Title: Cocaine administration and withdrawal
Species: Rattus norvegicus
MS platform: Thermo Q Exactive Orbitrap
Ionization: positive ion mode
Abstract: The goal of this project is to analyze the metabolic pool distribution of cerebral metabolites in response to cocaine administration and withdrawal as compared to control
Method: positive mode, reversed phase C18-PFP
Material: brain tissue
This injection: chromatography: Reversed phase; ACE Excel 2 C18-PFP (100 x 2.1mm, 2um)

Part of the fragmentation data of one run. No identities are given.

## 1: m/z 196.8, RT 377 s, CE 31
m/z          intensità
-------------------------
164.0        100

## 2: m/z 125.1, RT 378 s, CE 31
m/z          intensità
-------------------------
93.1         11
107.0        100
125.1        10

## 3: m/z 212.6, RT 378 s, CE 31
m/z          intensità
-------------------------
139.2        4
145.9        5
149.1        3
150.2        5
152.1        4
153.1        5
163.0        3
166.1        30
167.1        14
168.0        12
169.0        15
170.1        7
171.0        5
177.1        8
179.9        30
181.0        48
182.0        13
183.0        9
184.1        13
185.0        13
194.1        34
195.1        100
196.1        7
197.2        8
198.3        4
199.1        9
205.6        3
212.9        10

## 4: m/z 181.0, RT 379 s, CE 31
m/z          intensità
-------------------------
132.1        2
133.2        36
134.1        60
135.1        15
148.2        3
149.0        100
152.1        4
162.1        4
163.1        5

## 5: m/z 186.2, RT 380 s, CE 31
m/z          intensità
-------------------------
110.1        96
111.1        11
123.2        11
125.2        9
126.1        31
131.0        5
139.2        19
140.1        15
141.0        23
142.0        11
143.0        24
144.2        6
149.2        5
151.1        9
153.1        13
153.9        97
154.9        19
156.0        8
157.1        31
158.1        21
159.1        15
166.1        5
167.1        100
168.1        49
169.0        88
170.0        15
171.3        5
172.0        5

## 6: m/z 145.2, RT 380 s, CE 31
m/z          intensità
-------------------------
84.2         2
85.1         27
98.2         3
99.1         23
101.1        3
127.0        100

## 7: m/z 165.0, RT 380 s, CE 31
m/z          intensità
-------------------------
118.0        12
132.0        53
133.0        100
134.0        31
134.9        2
149.9        3

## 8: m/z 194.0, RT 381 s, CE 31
m/z          intensità
-------------------------
121.1        3
123.3        2
130.9        2
134.1        3
135.0        9
137.2        4
138.1        4
146.0        3
147.1        36
148.2        14
149.0        73
150.0        10
151.1        11
152.1        6
155.9        3
161.0        19
161.9        100
163.0        9
164.9        38
166.0        14
167.2        5
175.0        47
176.1        13
177.0        4
179.0        4
179.9        7
183.1        3

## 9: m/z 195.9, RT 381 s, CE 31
m/z          intensità
-------------------------
164.1        100

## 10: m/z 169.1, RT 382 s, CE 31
m/z          intensità
-------------------------
107.2        6
109.2        4
123.1        15
125.0        3
126.1        2
132.0        6
133.1        3
136.1        5
137.0        66
140.1        5
141.1        35
150.3        22
151.1        100
152.1        6
154.8        2

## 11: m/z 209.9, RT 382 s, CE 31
m/z          intensità
-------------------------
139.1        10
163.0        7
164.0        9
166.0        3
167.1        10
177.2        15
177.9        100
179.1        2
180.0        6
181.0        3
182.0        5
191.1        7
192.1        8
195.0        3

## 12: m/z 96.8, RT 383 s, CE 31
m/z          intensità
-------------------------
55.2         16
67.2         19
68.3         6
69.2         82
79.1         100
80.9         3
97.0         2
